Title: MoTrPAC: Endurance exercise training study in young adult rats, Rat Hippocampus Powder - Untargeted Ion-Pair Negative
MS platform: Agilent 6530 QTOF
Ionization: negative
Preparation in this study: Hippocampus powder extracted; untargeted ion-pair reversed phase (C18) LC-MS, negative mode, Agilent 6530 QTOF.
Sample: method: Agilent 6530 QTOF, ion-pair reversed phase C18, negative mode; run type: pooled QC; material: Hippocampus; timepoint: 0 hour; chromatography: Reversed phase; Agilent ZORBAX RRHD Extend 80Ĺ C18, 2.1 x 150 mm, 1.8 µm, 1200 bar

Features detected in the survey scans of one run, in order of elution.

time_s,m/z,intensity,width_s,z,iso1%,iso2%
893,581.278,4.9e3,8,1,46,-
893,750.016,3.7e3,8,-,-,-
893,822.550,2.1e3,10,1,59,48
893,412.132,1.7e3,7,-,-,-
893,667.209,1.5e3,10,-,-,-
893,996.668,1.2e3,6,-,-,-
893,852.521,1.0e3,7,-,-,-
894,919.958,2.2e3,10,-,-,-
894,731.568,2.2e3,10,-,-,-
894,1004.932,2.0e3,8,-,-,-
894,476.244,1.2e3,7,-,-,-
894,727.537,1.2e3,9,-,-,-
894,666.250,1.1e3,6,-,-,-
894,574.124,1.1e3,7,-,-,-
894,660.299,1.0e3,10,-,-,-
895,496.277,4.3e3,10,1,36,-
895,872.387,3.8e3,9,1,51,-
895,864.124,3.7e3,6,1,41,-
895,688.235,3.4e3,5,1,29,-
895,949.094,2.9e3,10,1,43,-
895,834.988,2.7e3,9,1,23,-
895,957.358,2.7e3,9,1,48,-
895,994.280,2.3e3,7,1,40,-
895,435.179,2.1e3,4,-,-,-
895,303.210,2.0e3,6,-,-,-
895,773.203,1.6e3,9,-,-,-
895,1127.299,1.5e3,9,-,-,-
895,545.245,1.3e3,7,-,-,-
895,571.810,1.2e3,8,-,-,-
895,467.276,1.1e3,4,-,-,-
896,1049.484,3.6e3,5,1,57,29
896,1071.468,3.0e3,6,1,46,-
896,691.208,3.0e3,4,-,-,-
896,892.449,2.7e3,6,1,82,-
896,799.215,2.4e3,6,1,37,-
896,1091.533,2.3e3,8,1,75,-
896,1042.329,2.1e3,9,1,52,-
896,1034.066,2.0e3,10,-,-,-
896,884.187,1.9e3,12,-,-,-
896,367.189,1.7e3,5,-,-,-
896,667.574,1.7e3,10,1,67,-
896,1119.038,1.7e3,6,1,38,-
896,558.253,1.6e3,10,-,-,-
896,977.419,1.5e3,9,-,-,-
896,1176.499,1.1e3,4,1,70,-
896,594.257,1.1e3,4,-,-,-
897,597.259,4.5e3,5,-,-,-
897,714.244,4.3e3,7,1,40,-
897,494.260,3.4e3,10,-,-,-
897,1025.486,3.2e3,5,-,-,-
897,557.252,2.3e3,7,-,-,-
897,1047.467,1.6e3,9,1,62,-
897,969.157,1.3e3,9,-,-,-
897,826.724,1.3e3,10,-,-,-
897,1054.130,1.2e3,4,-,-,-
897,585.293,1.1e3,6,-,-,-
897,634.234,1.1e3,4,-,-,-
897,701.301,1.0e3,5,-,-,-
898,528.238,4.5e3,4,-,-,-
898,1068.532,3.6e3,4,1,36,-
898,755.155,3.3e3,10,1,30,-
898,446.254,2.9e3,3,-,-,-
898,470.227,2.6e3,10,-,-,-
898,708.297,2.5e3,5,-,-,-
898,711.273,2.4e3,7,1,41,-
898,688.273,2.3e3,4,-,-,-
898,685.301,2.2e3,4,-,-,-
898,1152.501,2.1e3,4,-,-,-
898,1053.262,2.1e3,4,-,-,-
898,1030.131,2.0e3,3,-,-,-
898,741.752,1.6e3,10,-,-,-
898,1128.502,1.4e3,8,-,-,-
898,637.205,1.4e3,5,-,-,-
898,1172.565,1.3e3,7,-,-,-
898,587.220,1.2e3,9,-,-,-
900,695.244,1.4e3,10,-,-,-
901,570.328,2.3e3,5,-,-,-
901,494.333,2.0e3,5,-,-,-
901,476.280,1.9e3,4,-,-,-
901,776.278,1.8e3,4,-,-,-
901,378.241,1.4e3,4,-,-,-
901,1124.653,1.2e3,4,1,69,-
901,231.944,1.1e3,5,-,-,-
902,983.993,4.9e3,5,1,31,-
902,362.237,4.5e3,5,-,-,-
902,666.299,3.9e3,7,-,-,-
902,591.293,3.1e3,5,-,-,-
902,656.424,2.4e3,4,-,-,-
902,882.532,1.8e3,5,1,58,-
902,764.225,1.7e3,13,-,-,-
902,1052.621,1.2e3,5,-,-,-
902,882.617,1.0e3,5,-,-,-
903,59.015,4.2e3,5,-,-,-
903,730.620,3.1e3,5,1,53,31
903,679.249,2.7e3,7,1,35,-
903,421.204,2.4e3,4,-,-,-
903,660.349,2.1e3,5,1,49,-
903,493.338,2.0e3,5,-,-,-
903,663.326,2.0e3,5,-,-,-
903,751.275,1.8e3,5,-,-,-
903,810.599,1.7e3,5,-,-,-
903,1184.699,1.6e3,5,1,58,-
903,921.229,1.6e3,5,-,-,-
903,656.831,1.6e3,5,-,-,-
903,727.376,1.6e3,5,1,50,-
903,571.855,1.6e3,5,-,-,-
903,495.300,1.6e3,7,-,-,-
903,849.203,1.5e3,5,-,-,-
903,495.334,1.3e3,5,-,-,-
903,727.643,1.3e3,4,1,72,-
903,1006.207,1.3e3,5,-,-,-
903,787.613,1.2e3,5,-,-,-
903,982.021,1.2e3,5,-,-,-
903,491.324,1.2e3,8,-,-,-
903,858.531,1.1e3,4,-,-,-
903,401.898,1.1e3,5,-,-,-
903,1104.136,1.0e3,4,-,-,-
903,798.424,1.0e3,4,-,-,-
904,682.283,4.3e3,6,-,-,-
904,836.253,3.4e3,5,1,24,-
904,337.206,3.3e3,4,-,-,-
904,389.310,2.6e3,5,-,-,-
904,594.134,2.4e3,4,-,-,-
904,599.313,2.2e3,3,-,-,-
904,826.788,2.0e3,5,-,-,-
904,671.354,1.4e3,4,-,-,-
904,1140.669,1.3e3,4,-,-,-
904,657.277,1.2e3,9,-,-,-
904,485.279,1.1e3,6,-,-,-
907,603.359,4.9e3,5,-,-,-
907,452.244,4.4e3,5,1,26,-
907,983.918,4.2e3,5,-,-,-
907,629.271,2.2e3,4,-,-,-
907,341.175,1.8e3,5,-,-,-
907,297.131,1.7e3,5,-,-,-
907,595.341,1.7e3,4,-,-,-
907,537.215,1.4e3,5,-,-,-
907,820.452,1.3e3,6,1,69,-
907,628.314,1.2e3,7,-,-,-
907,684.298,1.1e3,5,-,-,-
907,1018.941,1.0e3,5,-,-,-
908,607.216,3.6e3,5,-,-,-
908,1137.544,3.6e3,5,1,56,-
908,544.258,3.3e3,5,-,-,-
908,494.261,2.4e3,5,-,-,-
908,810.538,2.0e3,5,1,37,-
908,711.329,2.0e3,6,-,-,-
908,656.780,1.9e3,5,-,-,-
908,822.548,1.7e3,5,-,-,-
908,727.537,1.4e3,5,-,-,-
908,1023.405,1.2e3,4,-,-,-
908,762.360,1.1e3,5,-,-,-
909,982.133,4.5e3,5,1,37,16
909,1067.105,4.0e3,5,1,38,-
909,764.163,3.2e3,4,-,-,-
909,834.468,2.9e3,7,1,63,22
909,573.379,2.9e3,5,-,-,-
909,741.751,2.6e3,5,-,-,-
909,388.224,2.4e3,5,-,-,-
909,724.248,1.9e3,4,-,-,-
909,718.298,1.6e3,5,-,-,-
909,629.196,1.6e3,5,-,-,-
909,1049.598,1.6e3,4,1,56,-
909,919.440,1.5e3,5,-,-,-
909,1089.517,1.5e3,5,-,-,-
909,1017.537,1.5e3,4,-,-,-
909,714.168,1.3e3,5,-,-,-
910,591.245,3.2e3,4,-,-,-
910,381.203,2.6e3,4,-,-,-
910,1004.541,2.4e3,4,1,55,-
910,826.722,2.4e3,5,-,-,-
910,1019.077,1.7e3,5,-,-,-
910,646.318,1.7e3,4,-,-,-
910,680.200,1.2e3,4,-,-,-
911,566.306,1.1e3,8,-,-,-
913,526.296,4.6e3,4,-,-,-
913,924.371,3.9e3,8,1,52,-
913,741.809,2.6e3,4,-,-,-
913,458.349,2.6e3,5,1,37,-
913,801.235,2.4e3,5,-,-,-
913,130.944,2.2e3,5,-,-,-
913,340.205,2.0e3,3,-,-,-
913,743.410,2.0e3,6,-,-,-
913,996.742,1.8e3,4,-,-,-
913,549.320,1.7e3,5,1,56,-
913,1056.167,1.6e3,4,-,-,-
913,719.278,1.3e3,4,-,-,-
913,493.337,1.3e3,6,-,-,-
914,673.369,4.8e3,6,1,43,-
914,1008.223,3.8e3,5,1,49,-
914,527.336,3.8e3,5,-,-,-
914,716.257,3.2e3,5,-,-,-
914,543.327,2.7e3,6,-,-,-
914,1093.204,2.6e3,5,-,-,-
914,301.217,2.3e3,4,-,-,-
914,1178.178,2.3e3,5,-,-,-
914,607.338,2.3e3,5,1,36,-
914,886.213,2.2e3,5,-,-,-
914,469.285,1.9e3,7,-,-,-
914,547.305,1.8e3,5,-,-,-
